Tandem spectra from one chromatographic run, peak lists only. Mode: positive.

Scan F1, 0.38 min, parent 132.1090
Peak m/z	abundance
105.0678	58.4
110.0351	62.3
111.0876	61.0
115.9406	10.4
116.0628	57.1
116.0821	10.4
119.0185	85.7
119.1032	9.1
124.9926	42.9
128.0547	19.5
130.0494	100.0

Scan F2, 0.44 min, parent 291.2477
Peak m/z	abundance
100.9557	19.8
106.0287	20.3
109.9976	28.4
116.1056	20.8
140.1033	68.5
159.0010	21.3
160.1338	100.0
161.0578	19.8
161.1336	21.3
200.8699	19.3
228.0710	30.0
242.9143	21.3
245.0529	27.9
289.1378	20.8

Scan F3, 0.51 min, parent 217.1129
Peak m/z	abundance
117.9377	39.3
127.0770	33.7
145.1752	34.8
153.0332	16.8
157.0798	100.0
170.0420	37.1
174.9965	39.3
199.9544	37.1
200.9659	32.6

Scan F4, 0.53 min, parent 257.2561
Peak m/z	abundance
117.0985	96.2
139.1136	84.6
152.9841	90.4
177.9509	71.2
195.9145	98.1
196.9772	40.4
199.0522	40.4
239.1447	78.8
241.1499	100.0
241.2148	65.4
255.2635	76.9

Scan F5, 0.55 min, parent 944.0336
Peak m/z	abundance
227.0627	100.0
411.1260	68.2
421.0757	84.1
471.7995	88.6
583.9556	95.4
633.0515	70.5
703.8776	79.6
718.7761	86.3
772.7664	75.0
781.3373	97.7
786.3853	81.9
799.3521	79.6
836.9877	68.2
869.2408	72.8

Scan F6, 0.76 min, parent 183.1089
Peak m/z	abundance
97.9723	46.2
98.9721	22.8
114.9549	26.6
124.0510	27.7
140.9812	23.9
141.9301	24.5
141.9595	100.0
142.9538	27.2
143.9587	42.9
145.9338	28.8
155.0684	23.4
160.9594	24.5
166.0845	24.5
170.0498	25.0

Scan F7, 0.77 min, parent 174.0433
Peak m/z	abundance
106.9899	80.3
115.0381	54.1
117.9333	44.3
128.9548	100.0
132.0054	57.4
133.9514	65.6
136.9368	77.1
149.0151	72.2
156.9675	67.2
157.0473	49.2
158.0003	60.6
158.0215	82.0
158.1165	62.3
172.0565	63.9

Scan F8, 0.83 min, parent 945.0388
Peak m/z	abundance
161.1034	100.0
441.3187	42.0
450.8599	78.0
543.1899	32.0
571.8703	62.0
690.7861	48.0
726.2374	78.0
753.6935	58.0
816.6895	58.0
833.4094	66.0
841.7896	60.0
854.6507	66.0
885.5565	46.0
891.6133	66.0

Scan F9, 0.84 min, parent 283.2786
Peak m/z	abundance
103.0743	64.5
133.1029	54.8
135.1194	77.4
164.0264	62.9
167.1377	59.7
168.8866	79.0
213.1841	61.3
221.8924	100.0
223.1362	58.1
223.2403	72.6
226.0620	79.0
234.9811	74.2
244.9908	56.4
247.2386	66.1

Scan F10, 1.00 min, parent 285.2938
Peak m/z	abundance
145.1198	76.1
171.1413	100.0
177.0650	93.5
179.0300	89.2
195.1710	93.5
198.0927	58.7
201.1829	54.3
211.8435	84.8
215.1905	82.6
225.1201	84.8
229.2143	84.8
238.9325	89.2
241.2143	82.6
267.1693	67.4

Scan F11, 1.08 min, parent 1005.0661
Peak m/z	abundance
233.0780	12.9
645.9280	24.2
682.9045	17.9
706.6293	14.6
722.5460	13.7
723.8198	13.3
733.8396	17.9
823.4874	15.8
823.5901	12.5
922.0428	13.7
943.9953	100.0
944.9776	29.6
945.0300	13.7
946.0424	18.8

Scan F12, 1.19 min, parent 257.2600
Peak m/z	abundance
101.0655	71.4
103.0719	73.2
111.0789	71.4
116.0774	83.9
117.0916	80.3
126.1027	83.9
163.1427	87.5
173.1648	100.0
174.9920	67.8
181.0109	76.8
201.1967	69.6
218.9578	87.5
238.1668	67.8
239.1567	71.4

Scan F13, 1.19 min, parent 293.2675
Peak m/z	abundance
123.0486	43.2
127.8495	40.5
140.1006	32.4
142.1229	35.1
143.9759	53.1
143.9998	39.6
160.1320	100.0
232.1731	45.0
251.0923	38.7
272.8785	34.2
273.2173	37.8
278.1404	42.3
291.1636	45.9
291.2266	34.2

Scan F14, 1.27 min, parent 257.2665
Peak m/z	abundance
112.1195	50.0
123.1148	61.0
165.9070	73.2
168.9506	41.5
183.9140	48.8
216.0638	57.3
219.2081	100.0
237.2186	29.3
239.9605	22.0
241.1767	43.9

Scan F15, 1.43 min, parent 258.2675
Peak m/z	abundance
95.0810	69.8
132.1011	73.6
140.9593	71.7
172.8269	17.0
187.9191	96.2
197.0742	20.8
207.0823	98.1
215.0238	77.4
237.2218	100.0
239.1537	77.4

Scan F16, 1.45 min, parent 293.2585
Peak m/z	abundance
99.0470	66.7
129.9212	56.1
139.0402	95.5
140.1080	72.7
160.1349	100.0
160.1822	13.6
226.9837	37.9
227.9562	30.3
250.1973	21.2
274.2256	51.5
291.1601	57.6
291.2246	53.0

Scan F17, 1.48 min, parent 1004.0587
Peak m/z	abundance
267.1068	16.6
478.9826	15.7
480.9315	16.2
595.7652	18.7
691.1340	12.3
743.4110	18.7
750.4598	19.6
938.9164	13.6
943.9897	100.0
944.9968	13.6
945.1222	19.6
945.9523	12.3
946.9402	12.3
991.8782	12.3

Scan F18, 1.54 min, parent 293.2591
Peak m/z	abundance
119.0486	10.1
124.0507	13.1
137.1717	10.9
140.1165	10.3
142.1289	9.2
158.1184	9.2
160.1349	100.0
161.1358	12.7
165.0572	18.0
166.0635	10.3
189.1296	9.4
191.0310	14.0
207.0623	9.7
290.7937	11.2

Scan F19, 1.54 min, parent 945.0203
Peak m/z	abundance
425.1963	78.6
680.9080	58.9
684.7926	73.2
729.3923	58.9
754.7517	100.0
763.8217	50.0
771.3920	60.7
783.0874	66.1
799.3714	96.4
824.1316	76.8
882.1224	73.2
882.7668	71.4
901.4546	89.3
919.4509	75.0

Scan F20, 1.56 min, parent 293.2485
Peak m/z	abundance
85.0600	13.9
111.0055	12.8
139.0521	14.7
140.1029	15.5
142.1171	12.5
159.9381	13.4
160.0136	12.5
160.1330	100.0
182.0835	11.4
233.0990	11.4
244.9901	12.0
273.2116	18.0
274.0930	11.7
293.2443	44.7

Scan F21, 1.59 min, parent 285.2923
Peak m/z	abundance
97.1038	66.1
109.0995	67.7
125.0946	77.4
129.0969	90.3
139.1130	67.7
145.0764	79.0
145.1819	100.0
159.1462	93.5
187.1631	79.0
192.9691	75.8
229.2290	83.8
239.9421	67.7
265.2490	80.6
277.0263	79.0

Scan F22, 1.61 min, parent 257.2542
Peak m/z	abundance
103.0739	51.4
107.1049	59.5
113.9666	77.1
117.0873	66.2
125.0945	54.1
135.1213	82.5
136.0575	60.8
149.1337	100.0
164.9574	55.4
164.9906	55.4
167.0651	70.3
197.0014	77.1
203.1774	55.4
255.2306	54.1

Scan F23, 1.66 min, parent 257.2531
Peak m/z	abundance
116.0195	69.7
139.1153	92.9
163.1578	19.6
201.1853	58.9
205.9982	100.0
209.9760	80.4
215.2017	60.7
222.0962	80.4
239.1540	75.0
240.1488	92.9
248.0395	66.1
255.0812	84.0
255.1670	51.8

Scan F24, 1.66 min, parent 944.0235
Peak m/z	abundance
299.6907	69.8
405.7669	100.0
465.8724	83.0
507.8728	79.2
511.0485	75.4
541.2510	66.0
593.9985	43.4
605.0743	52.8
609.0557	41.5
620.1713	60.4
664.4324	83.0
768.1393	69.8
857.9613	84.9
941.9926	73.6

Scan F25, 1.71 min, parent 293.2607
Peak m/z	abundance
83.0003	53.1
98.1005	100.0
119.0528	48.2
139.0378	64.2
140.0439	65.5
160.1377	95.1
197.0041	46.9
207.0620	50.6
229.0330	59.3
235.0533	68.0
235.0961	51.9
254.8713	58.1
274.2220	88.9
291.0923	49.4

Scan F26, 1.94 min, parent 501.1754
Peak m/z	abundance
163.9801	61.7
176.9773	65.0
191.0200	73.3
209.9474	55.0
236.9154	100.0
244.9963	66.7
341.2331	53.3
409.9269	48.3
414.2455	68.3
418.0982	76.7
443.2847	56.7
462.1518	51.7
486.1439	61.7
499.2588	65.0

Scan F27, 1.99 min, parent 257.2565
Peak m/z	abundance
82.9515	62.3
137.0576	73.7
137.1345	60.6
158.1337	62.3
165.9277	100.0
184.0086	72.1
188.0038	67.2
191.9012	75.4
197.9665	55.8
214.9247	77.0
217.9637	55.8
219.2112	62.3
238.2252	60.6
255.2722	83.6

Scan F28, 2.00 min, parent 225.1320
Peak m/z	abundance
101.9497	19.8
113.9667	15.1
141.9528	20.3
162.9674	18.1
165.0879	16.8
176.9271	18.5
183.9870	16.4
186.9547	16.4
192.1301	19.4
205.0826	18.5
207.0967	22.8
223.0583	16.8
223.0952	100.0
223.1654	6.0

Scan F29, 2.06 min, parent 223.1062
Peak m/z	abundance
98.0002	92.8
109.1037	74.5
135.0011	61.8
139.9735	63.7
146.9980	63.7
149.0973	67.3
159.0936	61.8
164.9984	72.7
168.0466	100.0
177.0038	81.8
179.0617	56.4
181.0752	67.3
204.0550	81.8
215.9031	65.5

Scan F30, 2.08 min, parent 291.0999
Peak m/z	abundance
123.0454	90.1
127.8923	27.3
139.0382	91.9
147.0428	41.3
158.1231	39.0
160.1358	100.0
161.1408	25.6
163.0410	23.3
165.0577	31.4
165.0929	23.8
169.0594	23.3
190.0587	23.8
273.0736	30.5
273.2181	30.9

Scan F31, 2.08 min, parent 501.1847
Peak m/z	abundance
133.1071	64.3
270.1404	85.7
288.9538	51.8
297.0405	87.5
304.0855	66.1
343.1140	80.4
348.1086	67.9
349.0374	53.6
411.0113	71.5
417.9801	100.0
441.3090	41.1

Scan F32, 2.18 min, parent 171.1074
Peak m/z	abundance
107.0864	55.3
107.8579	65.8
109.1099	64.5
109.9763	57.9
120.0386	75.0
132.0071	61.8
139.1177	59.2
143.1104	65.8
150.9987	68.4
151.9686	59.2
152.9786	63.1
153.1238	57.9
155.1101	64.5
169.0500	100.0

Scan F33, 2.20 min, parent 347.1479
Peak m/z	abundance
115.0548	18.5
122.9647	17.2
125.0633	22.3
141.0444	17.2
153.0560	44.9
154.0635	28.6
155.0349	18.1
171.0733	17.7
185.0811	100.0
186.0767	17.7
247.1002	16.0
310.1644	18.9
332.9427	22.7
345.0927	16.8

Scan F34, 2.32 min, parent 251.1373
Peak m/z	abundance
106.1022	75.0
145.0621	64.3
147.0390	67.9
153.1263	53.6
154.0783	57.1
154.9937	91.1
155.1151	75.0
158.9580	84.0
162.0034	66.1
191.0722	55.4
200.0495	75.0
217.0831	87.5
229.0724	100.0
249.1786	60.7

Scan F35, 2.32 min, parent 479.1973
Peak m/z	abundance
140.0488	30.6
153.0573	29.9
167.0626	33.3
178.0670	30.6
184.0787	41.5
185.0809	100.0
192.0831	29.2
194.0559	31.3
197.0740	38.1
209.0769	73.5
227.0939	64.6
281.1369	41.5
299.1113	34.7
311.1255	29.9

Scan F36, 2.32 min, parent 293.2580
Peak m/z	abundance
116.1246	17.7
117.8703	18.1
140.1030	18.9
158.1161	23.3
160.1322	100.0
161.1433	19.7
185.0818	18.1
189.0420	18.1
193.1436	16.1
197.8936	15.3
211.0416	19.3
232.0670	18.9
270.8932	14.9
273.2113	33.3

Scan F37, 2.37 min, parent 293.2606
Peak m/z	abundance
123.0420	22.3
152.0348	24.2
160.1344	100.0
160.1583	22.3
171.0993	18.6
185.0811	19.1
195.9778	25.1
203.0357	19.5
215.0880	20.5
217.2121	24.6
239.9668	26.0
242.1451	17.7
273.2138	21.4
291.1194	16.7

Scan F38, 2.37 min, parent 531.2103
Peak m/z	abundance
217.9930	81.8
234.0874	54.6
336.0473	62.1
336.9563	50.0
352.1264	39.4
365.0861	92.4
371.6787	86.4
380.0160	53.1
411.9196	56.1
415.2828	40.9
463.2389	69.7
473.1255	42.4
528.0770	40.9
529.1885	100.0

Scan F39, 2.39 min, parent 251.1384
Peak m/z	abundance
113.9602	62.5
116.9646	75.0
140.9782	100.0
144.9925	100.0
157.0368	62.5
160.9336	66.1
191.0226	62.5
205.0853	66.1
208.0685	69.6
210.9866	66.1
211.0646	92.8
212.0024	73.2
229.0693	82.2
245.9596	57.2

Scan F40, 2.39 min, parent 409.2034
Peak m/z	abundance
130.8347	81.6
172.1656	87.8
178.0537	73.5
183.0191	69.4
191.0336	77.6
238.1175	79.6
304.8807	63.3
319.1695	61.2
323.2283	95.9
357.7803	65.3
363.9234	100.0
365.1445	83.7
371.8935	51.0
407.1351	67.3

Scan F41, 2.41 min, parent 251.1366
Peak m/z	abundance
105.0696	81.5
107.9303	79.6
132.9740	72.2
137.8976	79.6
142.0270	79.6
159.0885	90.8
164.9908	75.9
177.0753	90.8
186.0578	68.5
186.9492	100.0
192.0694	98.1
209.0775	90.8
227.9473	83.3
247.0784	79.6

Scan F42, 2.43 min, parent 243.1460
Peak m/z	abundance
121.1006	55.6
132.1034	67.9
151.1137	71.6
154.0759	55.6
162.0237	50.6
163.0029	53.1
170.8314	72.9
196.8257	50.6
211.1313	58.0
221.0610	50.6
227.0678	66.7
234.9835	60.5
241.1384	100.0

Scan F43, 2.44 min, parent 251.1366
Peak m/z	abundance
119.0855	89.4
151.0476	59.7
159.0885	100.0
161.8945	70.2
163.0944	63.1
171.0186	82.4
179.1122	89.4
193.9688	71.9
195.0818	73.7
201.9964	77.2
206.2326	75.4
207.0766	77.2
249.0687	61.4
249.1095	82.4

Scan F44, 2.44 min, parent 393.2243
Peak m/z	abundance
195.8135	100.0
197.1441	65.4
203.0782	94.5
245.9972	83.6
277.9712	96.4
279.1603	63.6
283.1010	67.3
300.1010	72.7
311.1796	78.2
347.2626	74.5
353.0121	58.2
358.9936	56.4
373.0344	56.4
391.1412	56.4

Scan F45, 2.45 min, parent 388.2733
Peak m/z	abundance
124.0352	36.5
149.0283	47.7
159.0007	29.9
207.1336	100.0
227.1698	28.0
254.1509	52.3
263.0989	30.8
273.0659	39.3
298.0120	41.1
326.2445	40.2
344.0954	30.8
363.0357	28.0
369.0095	31.8
371.2684	36.5

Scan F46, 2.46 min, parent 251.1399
Peak m/z	abundance
135.0751	57.9
176.0625	56.2
180.9922	73.7
191.0942	66.6
195.1040	70.2
202.9507	71.9
204.0578	73.7
209.1522	80.7
211.0243	70.2
219.0963	61.4
232.0670	63.2
248.9871	66.6
249.1095	87.7
249.1544	100.0

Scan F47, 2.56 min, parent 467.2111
Peak m/z	abundance
241.0935	61.8
243.0845	72.7
275.7391	69.1
281.0256	94.6
307.0427	52.7
311.1432	81.9
338.1815	85.4
355.2331	100.0
372.8654	83.7
373.0538	60.0
379.7137	50.9
380.9401	71.0
406.1001	52.7
415.1128	74.5

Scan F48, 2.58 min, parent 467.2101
Peak m/z	abundance
147.9818	54.1
288.1327	75.4
315.0874	73.7
340.0580	100.0
358.6548	78.7
367.8944	67.2
378.2456	60.7
379.0828	54.1
379.1596	86.9
392.0355	57.4
419.0717	60.7
453.2837	68.8
456.4159	83.6
464.1823	59.0

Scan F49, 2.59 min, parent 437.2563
Peak m/z	abundance
101.0676	51.4
139.0405	57.0
161.9934	51.4
205.9700	52.8
257.0082	51.4
269.0689	83.3
285.1341	69.4
303.0789	58.4
305.1001	100.0
350.0872	57.0
370.1959	58.4
396.1600	54.2
397.1052	52.8
417.2567	54.2

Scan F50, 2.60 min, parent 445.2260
Peak m/z	abundance
133.0704	5.7
145.0549	5.6
160.8025	6.9
167.1089	7.2
213.1574	5.7
217.1235	5.5
223.1386	7.4
229.1220	5.4
247.1339	23.1
248.1347	14.8
259.0731	5.6
265.1442	100.0
266.1452	12.3
359.9143	5.8

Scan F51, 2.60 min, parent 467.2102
Peak m/z	abundance
123.0443	70.6
148.0591	57.4
155.0185	82.4
157.0320	61.8
161.0550	52.9
201.0218	45.6
340.7003	48.6
346.8363	50.0
347.0550	55.9
375.8958	52.9
413.0919	100.0
413.2052	66.2
415.9687	66.2
437.1759	52.9

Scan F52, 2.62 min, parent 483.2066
Peak m/z	abundance
107.0534	56.7
137.0295	56.7
137.0546	100.0
138.0670	55.7
217.9959	59.8
282.2343	55.7
284.3143	57.7
312.9041	47.4
321.0139	55.7
368.0428	51.5
440.1442	50.5
449.1614	47.4
469.5265	48.4
481.1194	54.6

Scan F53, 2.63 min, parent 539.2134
Peak m/z	abundance
181.0617	95.4
212.9162	81.3
229.1416	68.8
256.1280	79.7
359.1217	79.7
395.1026	100.0
433.2482	84.4
437.0550	68.8
444.7395	81.3
464.1002	65.6
480.4926	68.8
481.0016	70.4
489.5282	75.0
498.4851	79.7

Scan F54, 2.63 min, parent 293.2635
Peak m/z	abundance
100.0736	32.6
114.9993	36.2
127.0968	34.8
142.1268	56.7
145.0477	31.9
160.1337	100.0
165.0904	29.1
212.9859	30.5
233.2660	34.0
250.0648	41.9
250.0689	36.9
272.9770	34.0
273.2377	36.2
274.2312	36.9

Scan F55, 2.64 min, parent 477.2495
Peak m/z	abundance
163.1528	69.4
200.1113	71.0
227.0977	74.2
239.0736	72.6
249.2728	58.1
267.1590	56.5
288.8049	69.4
315.1280	64.5
329.1624	100.0
335.1577	64.5
375.0934	67.8
413.1321	85.5
439.2295	71.0
449.0897	56.5

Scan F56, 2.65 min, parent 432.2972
Peak m/z	abundance
265.1427	42.6
286.1257	47.9
288.1727	47.9
306.9935	42.6
329.1406	34.1
338.0054	38.3
345.2133	43.6
370.2105	34.1
371.1953	43.6
379.1705	44.7
412.1133	39.4
415.2479	100.0
416.2611	53.2
418.1019	62.8

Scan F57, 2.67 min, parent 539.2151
Peak m/z	abundance
174.0325	86.0
175.0420	89.5
235.1360	80.7
241.9284	96.5
309.6669	79.0
316.8487	79.0
354.8841	93.0
377.4212	98.2
421.0249	100.0
449.0434	77.2
479.1616	87.7
507.4919	82.4
510.0056	79.0
511.0038	93.0

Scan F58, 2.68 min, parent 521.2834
Peak m/z	abundance
132.1171	63.4
156.9496	75.0
181.0457	83.3
212.1010	100.0
268.1945	73.4
305.0128	60.0
307.1192	80.0
413.0473	56.7
430.2751	75.0
449.1319	70.0
461.0101	56.7
470.1909	56.7
480.4868	88.3
498.5163	71.7

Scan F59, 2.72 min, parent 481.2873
Peak m/z	abundance
137.0630	90.3
197.0797	75.8
253.8495	95.1
258.9768	77.4
280.1019	82.3
285.1247	90.3
315.1315	96.8
322.3559	79.0
323.1102	82.3
338.8951	82.3
377.0229	77.4
384.1002	100.0
421.1391	80.7
434.2138	80.7

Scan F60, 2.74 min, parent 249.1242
Peak m/z	abundance
117.0572	74.5
131.0852	76.3
146.0705	83.6
155.0605	76.3
157.0643	74.5
159.0833	85.4
161.0953	72.7
180.1257	100.0
208.9076	89.1
213.1224	92.7
220.1136	74.5
221.1157	92.7
231.1311	80.0
232.0821	89.1

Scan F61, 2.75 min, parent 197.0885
Peak m/z	abundance
93.8604	9.4
161.0902	88.7
173.0022	100.0
177.0064	92.5
195.1206	67.9

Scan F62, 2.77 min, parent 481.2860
Peak m/z	abundance
99.0471	81.0
179.1180	69.0
251.1428	70.7
267.0876	69.0
296.0913	58.6
303.1217	82.8
315.1260	100.0
319.0703	94.8
331.0899	70.7
345.0929	58.6
388.3087	100.0
421.1844	69.0
431.7213	65.5
453.1689	70.7

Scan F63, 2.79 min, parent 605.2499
Peak m/z	abundance
150.0757	75.8
200.0016	71.2
212.0779	62.2
227.1428	84.8
237.0900	74.3
270.0782	62.2
325.2065	63.7
348.0084	69.7
363.1078	66.7
390.0399	71.2
442.1247	77.3
564.2228	81.8
602.2289	77.3
603.1914	100.0

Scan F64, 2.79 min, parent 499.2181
Peak m/z	abundance
153.0155	72.1
191.0309	73.8
199.0487	80.3
205.0797	68.8
219.0963	85.2
230.8529	67.2
253.8147	75.4
325.0809	78.7
327.0753	65.6
344.0547	100.0
360.0086	78.7
427.0901	95.1
457.1938	80.3
497.0999	91.8

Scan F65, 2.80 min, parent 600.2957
Peak m/z	abundance
131.0852	19.2
159.0735	20.0
171.0759	20.0
173.0651	21.7
187.0744	23.4
203.0641	17.4
249.1152	100.0
251.9381	20.8
267.1264	38.7
294.9964	21.3
321.0996	18.7
349.1156	19.6
413.0918	17.9
553.1968	18.3

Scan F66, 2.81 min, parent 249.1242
Peak m/z	abundance
107.0514	72.6
115.0600	87.1
116.0611	80.6
127.0520	74.2
127.1417	82.2
140.0535	72.6
167.1115	85.5
171.0421	90.3
176.0572	71.0
187.0744	69.4
204.0806	82.2
209.0630	71.0
216.1371	100.0
232.0731	71.0

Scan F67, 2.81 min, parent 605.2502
Peak m/z	abundance
171.0811	84.5
177.0488	77.6
191.0585	74.2
251.0765	77.6
267.0583	77.6
301.1534	77.6
349.0524	100.0
351.1562	81.0
352.7355	74.2
391.0821	84.5
424.1136	100.0
564.1188	84.5
592.0361	86.2
602.7125	79.3

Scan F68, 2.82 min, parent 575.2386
Peak m/z	abundance
129.0720	86.3
167.0703	88.2
181.0430	100.0
185.0250	76.4
264.0391	100.0
295.0887	78.4
303.0905	88.2
320.0947	80.4
351.0705	76.4
351.2346	90.2
369.0668	78.4
391.0388	78.4
439.0711	92.2
568.1627	82.3

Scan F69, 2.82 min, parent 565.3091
Peak m/z	abundance
150.1001	100.0
182.8953	60.3
195.1123	98.4
203.0130	77.8
228.9128	68.3
249.1064	53.9
265.0814	60.3
299.1399	65.1
311.1536	82.6
343.1012	53.9
499.2675	98.4
506.9765	52.4
516.1497	61.9
563.1479	84.1

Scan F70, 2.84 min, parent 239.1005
Peak m/z	abundance
104.9227	100.0
115.0548	71.0
126.9734	74.2
129.0719	72.6
150.0366	67.8
180.1363	75.8
186.8320	87.1
195.1122	72.6
199.1243	75.8
202.9618	74.2
205.1137	67.8
220.1106	85.5
236.7743	80.7
237.2186	80.7

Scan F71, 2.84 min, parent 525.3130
Peak m/z	abundance
109.9867	30.7
135.0426	32.9
145.0188	30.0
154.0659	34.3
181.0455	52.9
185.9436	32.1
219.1053	100.0
273.1052	31.4
313.1047	32.9
329.1009	36.4
403.1414	31.4
436.2356	29.3
479.8672	32.9
487.2234	56.4

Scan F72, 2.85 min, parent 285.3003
Peak m/z	abundance
124.1659	84.8
150.1342	60.6
151.0059	53.0
154.1202	59.1
177.1731	54.5
181.1607	84.8
243.2238	60.6
247.0844	51.5
247.2346	100.0
265.2529	51.5
269.1435	65.1
283.1544	62.1
283.1845	56.1
283.2883	66.6

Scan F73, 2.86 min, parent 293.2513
Peak m/z	abundance
155.1074	34.0
160.1326	100.0
161.0016	19.5
161.1481	20.2
163.0636	14.9
188.0661	13.5
211.9819	15.6
233.1593	13.8
235.0470	15.6
237.0896	13.1
254.0902	16.0
273.2228	12.8
277.1221	18.1
291.1699	16.0

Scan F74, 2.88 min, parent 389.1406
Peak m/z	abundance
99.0449	100.0
107.9632	79.0
113.1416	92.9
147.1136	89.5
149.0096	80.7
161.0724	89.5
169.0877	89.5
187.0306	91.2
197.0851	84.2
213.2123	75.4
268.2072	96.5
314.0666	79.0
319.0946	89.5
347.1583	92.9

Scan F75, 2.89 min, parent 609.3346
Peak m/z	abundance
325.1953	87.5
328.1447	69.6
347.1880	75.0
347.8892	67.9
356.1144	71.4
365.2074	84.0
417.9389	84.0
459.0504	76.8
499.1869	67.9
517.1669	67.9
535.0275	69.6
535.1611	100.0
551.0965	69.6
589.0853	71.4

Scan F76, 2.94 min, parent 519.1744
Peak m/z	abundance
168.9686	94.5
181.0481	76.0
226.8486	94.5
229.7653	85.2
229.9132	72.2
239.0887	72.2
259.7297	94.5
283.1006	100.0
343.0878	70.4
435.3213	70.4
498.4934	83.3
510.2566	72.2
515.5930	94.5
516.1444	77.8

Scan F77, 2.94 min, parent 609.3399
Peak m/z	abundance
130.0595	91.4
132.1009	65.5
181.0481	82.8
237.0130	100.0
279.1599	75.9
291.0851	65.5
291.1429	70.7
308.1520	81.0
322.7380	79.3
339.1733	86.2
442.1659	63.8
487.5614	67.2
508.2087	86.2
512.1914	82.8

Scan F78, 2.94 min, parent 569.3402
Peak m/z	abundance
181.0508	59.2
205.0452	65.8
229.0299	71.0
249.1137	67.1
268.1207	100.0
280.0017	75.0
283.1474	57.9
466.1125	69.7
525.2858	73.7
525.5093	75.0
541.0885	60.5
560.7198	72.3
562.1109	73.7
567.3699	60.5

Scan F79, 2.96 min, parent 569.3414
Peak m/z	abundance
165.0468	73.1
181.0482	76.1
189.0527	59.7
249.0842	71.6
251.1282	62.7
292.0707	88.1
293.1294	80.6
354.7826	67.2
400.1659	62.7
486.7402	73.1
526.1439	82.1
563.6599	62.7
566.1241	64.2
567.3577	100.0

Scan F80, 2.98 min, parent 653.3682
Peak m/z	abundance
90.0044	85.7
175.0367	63.5
181.0510	71.4
254.0810	82.5
268.7911	58.7
363.1721	57.1
367.2033	69.8
369.0360	73.0
391.1922	57.1
399.1517	76.2
516.0048	60.3
520.6716	63.5
577.1172	100.0
633.1138	88.9

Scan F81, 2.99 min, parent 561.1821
Peak m/z	abundance
129.0629	95.4
289.0789	88.3
297.1605	95.4
317.1249	95.4
333.1605	100.0
343.1029	86.0
374.3076	90.7
378.2528	93.1
383.8585	86.0
414.1804	81.4
433.0287	83.7
548.3533	100.0
555.1830	90.7
559.1711	88.3

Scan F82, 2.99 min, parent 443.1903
Peak m/z	abundance
98.9737	58.0
181.0483	76.8
184.0733	55.1
270.0585	88.5
292.0369	75.4
333.0189	76.8
354.9702	82.6
386.1702	63.8
399.1477	66.7
407.2516	53.6
427.1722	55.1
428.2134	59.5
436.5351	95.7
441.2926	100.0

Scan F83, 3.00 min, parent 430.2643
Peak m/z	abundance
99.0470	26.3
115.0334	27.4
173.0806	26.3
190.0885	28.5
192.1105	30.7
216.1232	100.0
217.1219	31.3
242.1406	29.1
258.0776	30.2
383.0828	29.1
384.7283	26.3
386.1153	28.5
393.2188	50.9
405.1417	27.9

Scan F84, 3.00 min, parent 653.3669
Peak m/z	abundance
151.0450	100.0
181.0523	94.7
184.1839	62.5
210.1317	80.4
299.9146	78.6
339.9987	71.4
406.1197	73.2
464.0614	85.7
475.1402	75.0
477.5291	73.2
579.0577	73.2
594.0323	75.0
595.6923	62.5
647.8348	89.3

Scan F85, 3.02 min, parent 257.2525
Peak m/z	abundance
97.9114	86.7
128.9860	80.0
133.0841	77.8
176.9136	84.4
185.1385	64.5
185.7808	22.2
195.1233	82.2
219.2051	91.1
220.2110	62.2
222.8709	64.5
223.0878	75.6
227.0826	100.0
236.9305	73.3

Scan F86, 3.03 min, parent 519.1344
Peak m/z	abundance
159.0306	72.0
186.1281	64.0
228.9005	74.7
235.0869	65.3
252.9307	66.7
254.0935	76.0
259.3162	70.7
272.0963	69.3
322.1342	70.7
332.1512	64.0
367.2183	64.0
371.2181	84.0
516.1922	100.0
517.2031	64.0

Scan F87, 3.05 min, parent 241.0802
Peak m/z	abundance
87.0703	29.0
117.0571	29.0
138.9159	24.0
139.0754	35.5
169.0024	23.5
170.1271	22.9
181.0466	100.0
187.0742	25.7
197.0545	24.6
209.0514	30.6
212.0661	24.6
223.0462	24.0
225.8817	25.7
239.0906	22.9

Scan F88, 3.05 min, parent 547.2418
Peak m/z	abundance
134.9987	56.5
197.8347	54.1
267.1566	48.2
281.1454	63.6
285.1000	49.4
339.9437	51.8
346.0841	71.8
392.8470	49.4
463.0118	51.8
504.1527	54.1
509.0485	53.0
527.0026	100.0
541.3575	58.8
545.2043	58.8

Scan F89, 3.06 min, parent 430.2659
Peak m/z	abundance
99.0427	75.4
115.0420	100.0
192.0003	68.1
216.1295	72.5
235.0840	68.1
279.9820	65.2
325.0735	62.3
341.2218	55.1
355.6566	88.4
365.0061	65.2
410.1885	75.4
411.1564	55.1
415.1286	53.6
426.9747	59.4

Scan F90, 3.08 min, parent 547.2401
Peak m/z	abundance
115.9574	20.5
267.1569	18.5
267.1693	21.5
285.1281	100.0
305.1381	19.0
313.0803	24.6
351.0817	26.1
371.1802	24.6
425.1922	21.0
480.8228	21.0
523.6550	19.0
525.1635	19.0
526.5057	26.1
545.2556	19.5

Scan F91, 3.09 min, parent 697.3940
Peak m/z	abundance
222.9157	92.5
238.9937	81.1
271.0931	90.6
281.1723	86.8
297.1160	94.4
325.2065	77.4
328.2389	92.5
335.0267	92.5
393.1826	86.8
399.2513	100.0
414.2657	77.4
457.1425	90.6
584.2755	100.0
607.1472	94.4

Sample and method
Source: Homo sapiens
Mass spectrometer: maXis
Preparation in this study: Moist swabs (50% ethanol), extracted in ethanol-water (1:1); reverse-phase C18 LC, ESI positive, Bruker maXis Impact MS/MS.
Sample: extract: ethanol-water (1:1); material: skin swab; clinical group: healthy; method: electrospray ionization (positive), C18 reverse phase, maXis Impact
Title: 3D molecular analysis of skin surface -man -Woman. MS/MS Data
